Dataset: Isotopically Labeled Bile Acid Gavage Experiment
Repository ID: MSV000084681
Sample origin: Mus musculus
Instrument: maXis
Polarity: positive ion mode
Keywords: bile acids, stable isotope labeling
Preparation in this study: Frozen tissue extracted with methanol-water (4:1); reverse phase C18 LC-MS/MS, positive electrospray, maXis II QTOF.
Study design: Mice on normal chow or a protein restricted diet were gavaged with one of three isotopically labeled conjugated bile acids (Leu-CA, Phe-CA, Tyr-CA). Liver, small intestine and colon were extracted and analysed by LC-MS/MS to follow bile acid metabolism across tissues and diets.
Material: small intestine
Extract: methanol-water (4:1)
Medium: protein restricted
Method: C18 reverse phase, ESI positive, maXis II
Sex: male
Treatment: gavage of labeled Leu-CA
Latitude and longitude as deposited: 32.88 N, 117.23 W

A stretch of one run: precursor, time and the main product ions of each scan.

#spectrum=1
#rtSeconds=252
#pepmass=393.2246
peak Mass Abundance
1 375.1766 4
2 375.2130 57
3 376.2158 12
4 377.2255 5
5 393.2222 100

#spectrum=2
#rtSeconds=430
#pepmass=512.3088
peak Mass Abundance
1 124.9371 8
2 167.9797 30
3 214.9900 5
4 216.9867 7
5 449.2377 4
6 451.2548 100
7 452.2599 20
8 469.2712 8
9 512.3084 43

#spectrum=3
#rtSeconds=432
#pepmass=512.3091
peak Mass Abundance
1 124.9356 6
2 167.9801 66
3 168.9824 6
4 193.0851 6
5 256.2650 6
6 449.2421 100
7 450.2461 24
8 451.2542 23
9 467.2448 9
10 510.2925 35
11 512.3076 9

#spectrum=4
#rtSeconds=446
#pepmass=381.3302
peak Mass Abundance
1 111.0383 9
2 127.0325 7
3 129.0478 21
4 137.0575 5
5 145.0386 6
6 293.1666 7
7 313.1452 11
8 363.3230 10
9 364.3234 9
10 365.3100 7
11 381.3305 100

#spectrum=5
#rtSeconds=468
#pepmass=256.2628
peak Mass Abundance
1 88.0775 6
2 102.0896 12
3 137.0938 6
4 193.1280 5
5 256.2650 100

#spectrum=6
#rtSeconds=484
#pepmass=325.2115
peak Mass Abundance
1 119.0879 8
2 121.1009 7
3 123.0442 5
4 125.0202 5
5 137.1340 5
6 147.1155 5
7 193.0811 6
8 209.0790 10
9 219.1041 5
10 235.1318 5
11 265.1075 6
12 323.1476 7
13 325.2106 100

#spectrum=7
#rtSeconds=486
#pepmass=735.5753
peak Mass Abundance
1 123.0433 4
2 184.0731 100
3 185.0777 16
4 193.0837 4
5 271.1129 4
6 325.2125 5
7 329.1658 4
8 377.1575 5
9 379.2823 76
10 380.2872 17
11 381.2861 6
12 732.5593 10
13 733.5668 7

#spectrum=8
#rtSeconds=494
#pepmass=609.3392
peak Mass Abundance
1 115.0878 2
2 200.9522 14
3 336.9251 3
4 553.3613 4
5 607.2601 2
6 607.3259 8
7 609.3413 100

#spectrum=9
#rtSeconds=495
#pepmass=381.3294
peak Mass Abundance
1 95.0049 3
2 111.0372 10
3 127.0296 7
4 129.0466 26
5 130.0484 4
6 131.0257 3
7 145.0440 11
8 193.0820 3
9 239.0901 4
10 347.2883 3
11 363.3178 14
12 364.3114 5
13 365.3022 4
14 381.3276 100

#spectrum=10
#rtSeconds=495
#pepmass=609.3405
peak Mass Abundance
1 115.0863 2
2 200.9519 12
3 219.0769 3
4 423.1878 2
5 606.3161 3
6 607.3131 9
7 609.3386 100

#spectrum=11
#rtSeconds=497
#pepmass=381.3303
peak Mass Abundance
1 92.0525 3
2 95.0458 4
3 111.0347 9
4 123.0409 7
5 127.0317 9
6 129.0472 29
7 131.0275 6
8 140.0673 3
9 145.0413 25
10 153.0530 3
11 181.0795 6
12 193.0834 3
13 209.0742 4
14 253.1041 3
15 293.1795 3
16 307.1478 4
17 345.2106 5
18 347.2817 5
19 363.3169 19
20 364.3239 7
21 365.2990 6
22 381.3301 100

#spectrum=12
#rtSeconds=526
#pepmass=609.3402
peak Mass Abundance
1 115.0864 2
2 158.9645 2
3 200.9503 19
4 226.9534 2
5 237.1100 1
6 336.9255 4
7 373.1986 1
8 404.9029 2
9 539.6537 1
10 552.2943 1
11 607.3281 9
12 609.3395 100

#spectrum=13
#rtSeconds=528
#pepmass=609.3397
peak Mass Abundance
1 115.0835 2
2 177.0892 1
3 195.1005 1
4 200.9506 19
5 226.9541 2
6 336.9229 3
7 607.3243 6
8 609.3397 100

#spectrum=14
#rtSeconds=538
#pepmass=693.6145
peak Mass Abundance
1 90.9796 3
2 123.0415 7
3 137.0549 7
4 195.0983 4
5 197.0761 7
6 200.9513 4
7 209.0776 6
8 211.0919 3
9 216.9220 4
10 223.0922 5
11 226.9515 13
12 235.1340 3
13 269.1056 3
14 269.1455 3
15 307.1490 3
16 311.2920 3
17 313.1575 4
18 329.1685 3
19 329.2413 24
20 330.2507 3
21 349.2017 4
22 351.1777 4
23 361.2703 3
24 367.1496 3
25 367.3196 3
26 439.3164 8
27 440.3198 4
28 495.2218 3
29 503.2400 3
30 675.6040 23
31 676.6131 10
32 677.5783 3
33 691.3361 5
34 691.4407 3
35 691.5056 5
36 693.6158 100

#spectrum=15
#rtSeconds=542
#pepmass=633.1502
peak Mass Abundance
1 90.9761 1
2 109.1013 2
3 158.9626 3
4 184.8915 1
5 195.1111 1
6 197.0768 2
7 223.0614 1
8 224.0619 1
9 226.9522 6
10 244.8467 1
11 285.0013 1
12 291.9058 2
13 294.8661 1
14 355.0703 2
15 357.0698 2
16 358.0625 1
17 361.0262 1
18 362.8488 1
19 631.4145 1
20 633.1498 100

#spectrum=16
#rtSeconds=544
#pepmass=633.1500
peak Mass Abundance
1 90.9765 8
2 113.0612 5
3 123.0390 5
4 133.9841 5
5 158.9655 7
6 195.0990 5
7 197.0788 6
8 200.9514 4
9 226.9505 33
10 267.1116 4
11 269.1381 6
12 631.3547 6
13 631.4317 5
14 633.1498 100

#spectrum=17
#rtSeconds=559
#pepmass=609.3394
peak Mass Abundance
1 158.9623 3
2 181.0833 2
3 200.9511 43
4 226.9534 4
5 237.1121 2
6 336.9286 4
7 607.3250 7
8 609.3408 100

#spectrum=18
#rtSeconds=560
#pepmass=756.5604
peak Mass Abundance
1 184.0728 53
2 185.0768 3
3 756.5600 100

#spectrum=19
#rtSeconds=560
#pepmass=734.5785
peak Mass Abundance
1 184.0734 49
2 200.9520 5
3 226.9497 6
4 252.2716 4
5 264.2675 20
6 265.2588 10
7 272.2582 11
8 282.2800 53
9 283.2850 11
10 300.2905 27
11 301.2946 4
12 314.2711 4
13 536.5052 23
14 537.5128 10
15 554.5146 100
16 555.5162 39
17 556.5229 8
18 572.5266 33
19 573.5285 13

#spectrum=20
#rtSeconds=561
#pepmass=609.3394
peak Mass Abundance
1 90.9763 2
2 158.9632 3
3 200.9526 43
4 216.9249 2
5 226.9507 3
6 319.1506 2
7 336.9275 6
8 607.3228 8
9 607.3806 2
10 609.3399 100

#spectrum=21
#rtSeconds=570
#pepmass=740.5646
peak Mass Abundance
1 90.9761 2
2 123.0401 3
3 146.9815 6
4 158.0823 1
5 158.9646 6
6 184.0728 12
7 200.9508 19
8 208.8856 2
9 216.9232 7
10 218.9164 2
11 226.9505 6
12 237.1094 1
13 311.1468 1
14 325.1271 2
15 336.9256 6
16 351.1454 1
17 404.9093 2
18 412.8421 1
19 472.8959 2
20 507.4148 5
21 508.4199 3
22 560.5167 3
23 582.8754 1
24 603.5325 3
25 617.5164 5
26 618.5110 2
27 683.4566 2
28 684.4758 2
29 737.5248 2
30 737.6379 3
31 738.3279 1
32 738.5217 3
33 738.6597 2
34 740.5638 100

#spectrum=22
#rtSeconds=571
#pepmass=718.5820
peak Mass Abundance
1 90.9786 7
2 123.0410 5
3 158.9638 8
4 174.9541 7
5 184.0726 100
6 185.0735 5
7 200.9509 17
8 218.9179 5
9 226.9503 21
10 242.9414 6
11 252.8735 5
12 256.2607 5
13 264.2711 9
14 265.2538 7
15 282.2779 21
16 300.2899 16
17 310.9236 13
18 318.3038 8
19 336.9240 5
20 378.9163 11
21 383.1651 6
22 446.8135 5
23 446.9081 5
24 505.3986 4
25 521.5173 5
26 538.5200 54
27 539.5212 21
28 556.5332 19
29 715.6349 4

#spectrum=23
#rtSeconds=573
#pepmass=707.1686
peak Mass Abundance
1 123.0400 4
2 184.0731 100
3 185.0747 7
4 200.9514 10
5 216.9231 5
6 226.9524 8
7 232.9160 4
8 336.9282 5
9 643.5242 7
10 707.1680 91

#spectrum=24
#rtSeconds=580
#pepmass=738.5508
peak Mass Abundance
1 123.0417 1
2 146.9814 1
3 158.9650 2
4 174.9533 1
5 184.0721 2
6 193.0840 1
7 200.9490 1
8 216.9214 3
9 226.9503 3
10 264.9264 1
11 310.9274 1
12 336.9290 1
13 339.2272 2
14 484.3274 1
15 507.4185 2
16 508.4258 1
17 560.4965 1
18 720.5339 1
19 735.4857 1
20 736.4775 1
21 738.5494 100

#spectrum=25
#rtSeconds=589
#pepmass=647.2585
peak Mass Abundance
1 142.9382 29
2 158.9652 6
3 164.9201 100
4 166.9164 7
5 174.9538 5
6 200.9540 8
7 216.9211 4
8 226.9521 5
9 232.9077 37

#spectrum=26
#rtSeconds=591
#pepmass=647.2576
peak Mass Abundance
1 142.9374 23
2 158.9637 4
3 164.9199 100
4 200.9533 10
5 226.9511 7
6 232.9067 31
7 511.2853 4
8 644.5259 5
9 645.4982 4

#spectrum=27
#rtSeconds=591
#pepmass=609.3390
peak Mass Abundance
1 142.9380 2
2 158.9642 5
3 164.9208 8
4 200.9521 54
5 201.9551 2
6 226.9485 4
7 336.9258 9
8 607.3286 6
9 609.3397 100

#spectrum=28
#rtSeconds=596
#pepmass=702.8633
peak Mass Abundance
1 90.9764 7
2 158.9633 19
3 184.0725 30
4 200.9502 8
5 216.9216 6
6 223.0939 4
7 226.9510 100
8 232.9055 4
9 362.9238 13
10 430.9138 8

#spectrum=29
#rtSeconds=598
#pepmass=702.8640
peak Mass Abundance
1 90.9751 7
2 158.9632 26
3 184.0737 23
4 200.9501 7
5 216.9216 5
6 218.9199 4
7 226.9509 100
8 253.1048 4
9 294.9385 5
10 362.9265 24
11 430.9125 9

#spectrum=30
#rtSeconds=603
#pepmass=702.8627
peak Mass Abundance
1 90.9773 5
2 158.9622 18
3 184.0737 18
4 216.9214 5
5 226.9515 100
6 362.9260 13
7 430.9143 6

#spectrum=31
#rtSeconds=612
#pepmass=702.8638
peak Mass Abundance
1 90.9763 6
2 158.9634 22
3 184.0724 7
4 216.9217 4
5 226.9513 100
6 294.9377 6
7 362.9258 17

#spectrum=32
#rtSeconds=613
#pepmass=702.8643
peak Mass Abundance
1 90.9762 5
2 158.9641 24
3 184.0732 7
4 200.9504 8
5 216.9237 9
6 226.9508 100
7 294.9377 7
8 362.9248 13
9 430.9098 8
10 699.4836 6

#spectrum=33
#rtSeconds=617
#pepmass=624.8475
peak Mass Abundance
1 158.9632 12
2 200.9533 7
3 216.9212 13
4 226.9510 22
5 455.9904 4
6 477.9904 4
7 540.0059 11
8 558.0193 4
9 558.4828 6
10 622.0286 100
11 623.0307 12

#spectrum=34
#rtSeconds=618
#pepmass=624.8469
peak Mass Abundance
1 90.9762 4
2 158.9640 10
3 200.9517 5
4 216.9216 13
5 226.9506 16
6 540.0080 10
7 622.0286 100
8 623.0312 16

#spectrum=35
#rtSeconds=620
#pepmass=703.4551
peak Mass Abundance
1 90.9752 6
2 158.9633 32
3 200.9500 6
4 216.9245 5
5 226.9509 100
6 362.9270 15
7 701.4170 8
8 703.4580 55

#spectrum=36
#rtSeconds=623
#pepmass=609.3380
peak Mass Abundance
1 90.9768 2
2 158.9647 4
3 200.9518 49
4 216.9205 4
5 226.9511 9
6 237.1079 2
7 336.9266 13
8 607.3241 9
9 609.3398 100

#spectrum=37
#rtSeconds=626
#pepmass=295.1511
peak Mass Abundance
1 90.9760 100
2 137.0565 5
3 158.9635 25
4 179.0699 16
5 195.1003 4
6 235.0892 10
7 237.1086 15
8 293.1332 7
9 293.1753 7

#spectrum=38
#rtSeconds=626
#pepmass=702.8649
peak Mass Abundance
1 137.0555 4
2 158.9634 28
3 200.9513 4
4 216.9197 7
5 226.9514 100
6 294.9379 8
7 362.9265 16
8 483.2243 4
9 645.3614 6
10 671.3852 27
11 672.3844 15

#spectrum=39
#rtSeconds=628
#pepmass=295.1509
peak Mass Abundance
1 90.9763 100
2 123.0794 4
3 158.9629 38
4 177.0855 5
5 179.0677 16
6 179.1013 6
7 207.0960 5
8 226.9521 7
9 235.0900 6
10 235.1268 7
11 237.1091 14
12 275.2048 6
13 293.1367 7
14 293.1687 10
15 295.1512 9

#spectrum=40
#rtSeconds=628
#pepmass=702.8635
peak Mass Abundance
1 90.9763 7
2 123.0411 6
3 158.9628 22
4 200.9512 8
5 216.9229 9
6 226.9506 100
7 294.9367 6
8 362.9235 11
9 430.9105 7
10 671.3795 13
11 672.3828 4
